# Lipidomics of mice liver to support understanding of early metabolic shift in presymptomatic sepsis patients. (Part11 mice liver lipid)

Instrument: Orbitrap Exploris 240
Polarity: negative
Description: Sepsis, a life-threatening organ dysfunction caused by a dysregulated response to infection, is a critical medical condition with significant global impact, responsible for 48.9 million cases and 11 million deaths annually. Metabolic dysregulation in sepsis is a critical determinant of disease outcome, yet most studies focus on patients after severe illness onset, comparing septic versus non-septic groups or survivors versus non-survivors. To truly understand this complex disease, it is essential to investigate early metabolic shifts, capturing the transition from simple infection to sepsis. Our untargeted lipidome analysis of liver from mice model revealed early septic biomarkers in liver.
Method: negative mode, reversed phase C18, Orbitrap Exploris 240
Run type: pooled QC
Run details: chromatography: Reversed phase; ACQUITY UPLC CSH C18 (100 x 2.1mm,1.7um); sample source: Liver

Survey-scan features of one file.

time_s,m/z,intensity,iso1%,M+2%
284,901.080,8.6e5,-,-
284,847.087,8.6e5,-,-
284,931.074,8.5e5,-,-
284,837.175,8.1e5,-,-
284,838.175,7.5e5,81,-
284,227.496,7.0e5,-,-
284,915.190,5.1e5,-,-
284,905.072,5.0e5,-,-
284,845.165,4.4e5,-,-
285,201.071,1.4e6,-,-
285,902.116,1.2e6,-,-
285,805.293,9.9e5,-,-
285,858.117,9.2e5,83,71
285,581.140,7.9e5,56,-
285,243.053,7.8e5,-,-
285,900.081,5.6e5,-,-
285,507.121,5.4e5,-,-
285,847.207,5.3e5,-,-
285,288.936,4.7e5,-,-
285,200.802,4.5e5,-,-
285,201.052,3.7e5,-,-
286,440.888,8.0e5,-,-
286,799.163,7.1e5,-,-
286,897.080,6.6e5,-,-
286,847.161,6.2e5,-,-
286,505.123,4.4e5,-,-
286,930.077,4.2e5,-,-
286,840.115,3.8e5,-,-
286,886.121,8.3e5,82,-
286,311.169,5.2e5,-,-
286,310.931,5.0e5,-,-
287,579.070,3.4e5,-,-
287,846.165,3.3e5,-,-
288,903.118,7.5e5,-,-
288,849.084,6.7e5,-,-
288,924.141,5.9e5,-,-
288,848.087,5.9e5,-,-
288,669.120,2.9e5,-,-
288,654.302,3.2e5,-,-
290,819.517,9.0e5,45,-
290,893.154,4.0e5,78,77
290,907.061,2.5e5,-,-
290,942.068,2.2e5,76,-
290,898.079,1.9e5,-,-
290,918.169,2.5e5,-,-
292,695.129,6.3e5,56,44
293,699.094,9.2e5,65,43
293,869.010,5.3e5,81,-
293,965.990,2.3e5,65,-
293,731.176,1.9e5,-,-
294,806.134,1.1e6,66,65
294,934.067,6.7e5,73,58
294,919.165,6.4e5,57,46
294,879.042,4.7e5,56,71
294,717.105,4.2e5,61,57
294,581.049,4.2e5,-,-
294,975.022,2.7e5,81,-
294,815.140,2.3e5,-,-
294,973.101,2.0e5,53,-
294,249.978,1.6e5,-,-
294,583.047,1.6e5,-,-
295,905.980,5.6e5,53,58
295,938.091,4.1e5,85,84
295,203.074,3.8e5,-,-
295,903.979,3.7e5,-,-
295,787.147,3.7e5,67,-
295,955.096,3.3e5,72,69
295,873.070,3.3e5,63,-
295,872.066,3.0e5,-,-
295,948.116,3.0e5,66,100
295,201.071,2.9e5,-,-
295,891.027,2.9e5,-,-
295,889.026,2.8e5,-,-
295,582.049,2.6e5,-,-
295,974.020,1.9e5,-,-
295,871.008,7.2e5,59,48
295,653.088,4.0e5,65,-
295,801.140,3.7e5,62,-
295,570.846,2.7e5,-,-
295,939.012,2.1e5,-,-
295,297.153,1.5e5,-,-
296,248.900,2.0e5,-,-
297,891.097,1.6e5,-,-
297,655.067,1.4e5,-,-
298,889.100,1.5e5,-,-
299,798.529,2.2e5,52,-
299,890.100,1.5e5,-,-
299,739.156,1.6e5,54,47
300,794.172,1.8e5,-,-
300,793.170,1.7e5,-,-
301,829.134,3.9e5,70,64
301,784.492,2.8e5,50,17
301,848.056,1.7e5,74,81
303,848.544,4.5e5,54,-
305,919.075,2.7e5,72,73
305,859.129,2.8e5,81,66
305,849.111,2.7e5,83,60
305,727.109,2.5e5,-,-
305,893.155,1.8e5,90,62
305,1069.099,1.7e5,88,94
